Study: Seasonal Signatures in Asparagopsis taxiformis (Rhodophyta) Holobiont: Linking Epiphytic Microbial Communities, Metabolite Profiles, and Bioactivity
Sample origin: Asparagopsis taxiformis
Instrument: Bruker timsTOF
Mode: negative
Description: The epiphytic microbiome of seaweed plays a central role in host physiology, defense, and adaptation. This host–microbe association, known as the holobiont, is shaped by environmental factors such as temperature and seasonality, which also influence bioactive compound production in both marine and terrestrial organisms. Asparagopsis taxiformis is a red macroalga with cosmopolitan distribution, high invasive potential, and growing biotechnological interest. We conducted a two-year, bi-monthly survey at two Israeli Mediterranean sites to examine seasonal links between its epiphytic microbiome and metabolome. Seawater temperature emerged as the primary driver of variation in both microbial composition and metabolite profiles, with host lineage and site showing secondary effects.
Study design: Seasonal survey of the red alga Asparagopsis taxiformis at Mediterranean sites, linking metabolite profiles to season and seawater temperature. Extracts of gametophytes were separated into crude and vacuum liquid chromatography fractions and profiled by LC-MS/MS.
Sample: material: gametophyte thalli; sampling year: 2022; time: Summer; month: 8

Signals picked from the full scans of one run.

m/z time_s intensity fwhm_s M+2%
593.048 450 6.4e3 6 -
213.186 450 5.9e3 7 -
699.365 450 4.1e3 5 -
337.206 451 7.8e3 5 -
537.307 451 3.5e3 6 -
437.291 451 3.5e3 10 -
489.308 452 5.4e3 12 -
549.328 452 4.9e3 11 -
369.301 455 1.0e4 7 -
569.622 456 7.6e3 23 -
381.232 458 5.5e3 5 -
297.244 458 5.3e3 16 -
473.283 460 1.6e4 5 -
393.265 460 6.6e3 12 -
243.197 460 3.6e3 55 -
251.202 463 4.6e3 9 -
425.258 464 3.8e3 4 -
459.312 464 3.6e3 6 -
299.202 465 5.2e4 7 -
623.417 465 1.0e4 6 -
321.211 465 4.5e3 6 -
289.010 467 4.7e3 7 -
263.165 468 3.7e3 4 -
299.260 469 4.5e3 7 -
233.155 472 2.0e4 6 -
239.202 472 1.0e4 7 -
255.233 473 5.1e4 13 -
694.935 474 5.2e3 6 -
566.311 474 4.1e3 6 -
692.938 474 3.7e3 5 -
301.218 478 1.1e4 7 -
227.202 479 2.1e5 6 -
619.235 479 6.2e3 13 -
592.326 479 4.7e3 11 -
491.323 481 1.6e5 6 5
551.344 481 1.4e5 6 6
527.300 481 3.2e4 12 37
513.305 481 2.4e4 12 -
537.329 481 2.2e4 6 -
535.287 481 5.9e3 12 -
253.093 481 5.2e3 6 -
573.326 481 5.0e3 12 -
571.252 481 4.1e3 12 -
573.248 481 4.0e3 12 -
579.050 482 4.4e4 5 63
577.053 482 2.5e4 5 -
583.044 482 1.1e4 5 -
623.320 484 9.7e3 8 36
277.218 485 1.1e4 10 -
250.145 486 4.5e3 6 -
327.291 488 6.7e3 7 -
461.331 490 8.0e3 7 -
517.339 490 6.2e3 11 -
577.360 490 5.5e3 13 -
525.326 492 7.9e3 6 -
493.357 494 1.5e4 5 -
666.061 494 5.4e3 5 -
205.160 497 2.0e5 7 -
493.299 497 3.7e3 13 -
281.249 498 1.4e4 18 -
253.218 500 1.8e5 10 -
449.330 500 3.6e4 7 -
635.227 500 7.2e3 6 -
291.197 502 2.0e4 5 -
527.340 502 1.2e4 5 -
303.233 505 1.0e5 7 3
507.315 505 4.7e3 19 -
495.315 506 5.3e3 11 -
241.217 508 1.6e5 7 2
475.346 508 2.5e4 7 -
539.341 508 1.1e4 7 -
414.906 511 6.8e3 7 -
689.448 511 4.2e3 7 -
279.233 512 1.1e5 7 -
353.306 512 3.2e4 9 -
463.289 512 2.1e4 6 -
768.954 512 1.4e4 4 -
770.951 512 1.3e4 4 -
766.957 512 8.0e3 4 -
772.948 512 5.6e3 6 -
397.332 512 5.3e3 9 -
541.357 514 2.3e4 6 -
341.306 514 3.5e3 7 -
433.333 515 5.3e3 8 -
301.217 518 2.4e4 14 -
509.331 518 9.4e3 11 -
545.388 518 6.4e3 5 -
427.379 518 3.7e3 7 -
630.270 519 4.0e3 5 -
271.228 520 9.4e3 61 -
439.306 522 1.4e4 12 -
525.343 522 4.6e3 30 -
579.374 522 4.2e3 10 -
477.304 523 7.5e4 7 -
477.362 523 3.3e4 7 -
484.305 523 8.2e3 5 -
545.307 523 6.0e3 5 -
465.304 524 7.9e4 6 -
306.199 524 1.5e4 36 -
690.283 524 6.9e3 59 -
